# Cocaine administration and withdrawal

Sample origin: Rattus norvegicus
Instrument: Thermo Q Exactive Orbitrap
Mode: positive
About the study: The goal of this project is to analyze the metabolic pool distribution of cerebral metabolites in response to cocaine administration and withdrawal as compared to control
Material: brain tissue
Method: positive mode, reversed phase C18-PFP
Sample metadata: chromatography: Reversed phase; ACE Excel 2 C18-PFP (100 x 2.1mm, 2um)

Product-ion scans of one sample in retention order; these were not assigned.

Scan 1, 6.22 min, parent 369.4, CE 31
243.2|100 161.2|87 233.2|68 287.3|66 257.2|66 259.2|65 203.1|65 135.2|63 215.2|59 189.2|57 147.1|57 175.1|45 273.3|42 229.3|39 149.2|35 247.2|28 219.2|26 163.2|22

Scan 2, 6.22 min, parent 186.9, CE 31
169.0|100 155.0|59 168.3|30 123.2|19 143.0|18 154.2|14 151.0|11 141.0|9 159.0|8 127.2|8 126.1|7 111.2|7 170.0|6 140.2|5 145.1|5 142.0|4 157.1|4 158.1|4

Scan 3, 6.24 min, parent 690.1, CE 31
657.7|100 656.9|87 643.2|69 671.2|62 648.7|59 612.6|44 673.1|42 669.8|31 660.7|30 662.5|29 679.7|28 646.5|26 681.8|26 620.8|26 509.3|25 630.6|24 556.2|24 674.6|23

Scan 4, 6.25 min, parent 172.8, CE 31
141.0|100 140.1|11

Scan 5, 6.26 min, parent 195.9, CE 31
163.9|100 151.0|3 178.1|3 167.0|3 177.0|3 165.1|2

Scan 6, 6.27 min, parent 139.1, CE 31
121.0|100 107.1|63 139.0|12 125.1|11

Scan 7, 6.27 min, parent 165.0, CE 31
133.0|100 132.0|35 134.0|20 118.0|8

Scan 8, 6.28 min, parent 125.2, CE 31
107.0|100 93.1|12 125.0|10

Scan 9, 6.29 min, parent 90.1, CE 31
72.1|100 61.9|63 73.2|10 58.2|9 74.9|3

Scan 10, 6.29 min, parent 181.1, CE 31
149.0|100 134.1|73 133.1|45 135.1|19 163.1|5 162.1|5 152.2|3

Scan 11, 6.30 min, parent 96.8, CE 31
69.2|100 79.2|89 55.2|33 97.2|13 67.2|6 68.1|4

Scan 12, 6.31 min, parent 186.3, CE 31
169.1|100 153.9|88 168.1|55 110.1|43 167.1|37 126.2|27 143.0|26 170.0|25 155.0|24 140.1|19 157.1|16 158.1|15 159.1|14 141.0|14 111.1|10 142.0|10 151.1|9 139.1|9

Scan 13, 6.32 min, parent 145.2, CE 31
127.0|100 85.1|29 99.1|25 101.0|3 102.0|3

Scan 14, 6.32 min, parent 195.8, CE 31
164.1|100

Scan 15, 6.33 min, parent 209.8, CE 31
178.0|100 177.1|29 167.1|22 139.1|19 192.1|17 163.1|14 191.0|14 179.9|13 182.0|13 164.0|9 181.0|8 179.2|8 195.1|5 165.0|4 193.1|4 124.2|3 166.1|3 168.1|3

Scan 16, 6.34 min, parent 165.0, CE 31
133.0|100 132.0|62 133.9|35 118.0|14 149.9|4 135.0|2 150.9|2

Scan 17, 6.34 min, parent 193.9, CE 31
161.9|100 149.0|65 175.0|39 147.0|34 165.0|29 160.9|16 176.1|11 163.0|11 166.1|8 148.0|8 164.0|8 150.1|7 151.1|7 152.1|6 137.2|5 135.1|5 179.1|5 177.1|5

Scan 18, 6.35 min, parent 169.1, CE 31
137.0|100 151.1|94 141.1|31 150.3|23 123.1|16 136.1|7 152.1|6 107.2|6 140.1|5 132.1|5 109.1|4 155.0|3 133.0|2 126.1|2 125.1|2

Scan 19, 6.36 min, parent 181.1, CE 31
149.0|100 134.1|79 133.2|52 135.1|24 163.0|7 162.1|7 152.0|6 105.0|4 160.9|3 153.1|2

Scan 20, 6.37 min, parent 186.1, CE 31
154.0|100 167.0|96 110.2|83 169.1|65 168.1|40 170.0|39 143.0|24 126.1|19 157.1|18 139.1|18 140.1|17 153.2|16 141.0|16 155.0|12 149.2|11 158.1|10 171.6|9 123.2|8

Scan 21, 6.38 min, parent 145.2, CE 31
127.0|100 99.1|28 85.1|21 102.1|4 101.0|4 128.1|3 98.1|2

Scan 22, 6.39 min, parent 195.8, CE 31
164.1|100

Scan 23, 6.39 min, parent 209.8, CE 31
177.9|100 177.1|12 163.1|9 167.1|8 139.1|8 164.0|8 191.1|5 181.9|5 179.9|5 192.0|4 179.2|3 181.0|2

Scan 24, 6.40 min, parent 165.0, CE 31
133.0|100 132.0|35 134.0|20 118.0|8 151.0|2

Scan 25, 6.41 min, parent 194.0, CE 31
161.9|100 149.0|42 175.1|22 146.9|22 161.3|11 165.0|11 179.9|6 176.0|6 150.1|5 148.1|5 166.1|5 151.1|4 177.0|3 152.2|2 163.0|2 164.1|2

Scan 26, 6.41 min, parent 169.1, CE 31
151.1|100 137.1|80 141.1|32 150.2|19 123.2|15 107.1|7 136.0|6 154.8|4 109.2|4 152.2|4 140.1|4 133.2|3 125.1|2 134.9|2

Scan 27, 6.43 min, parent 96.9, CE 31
79.0|100 69.2|49 55.2|19 54.6|7 81.2|4

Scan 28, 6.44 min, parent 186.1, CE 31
167.1|100 110.2|90 169.0|69 170.0|54 168.1|45 157.2|35 154.0|31 143.1|30 139.1|27 140.2|18 141.1|17 126.1|13 111.2|11 153.1|10 149.1|10 158.1|10 123.2|9 142.0|8

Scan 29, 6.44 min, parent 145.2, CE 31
127.0|100 99.1|27 85.1|16 102.1|5 101.0|5 98.2|3 117.1|2

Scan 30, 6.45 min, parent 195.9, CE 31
164.1|100
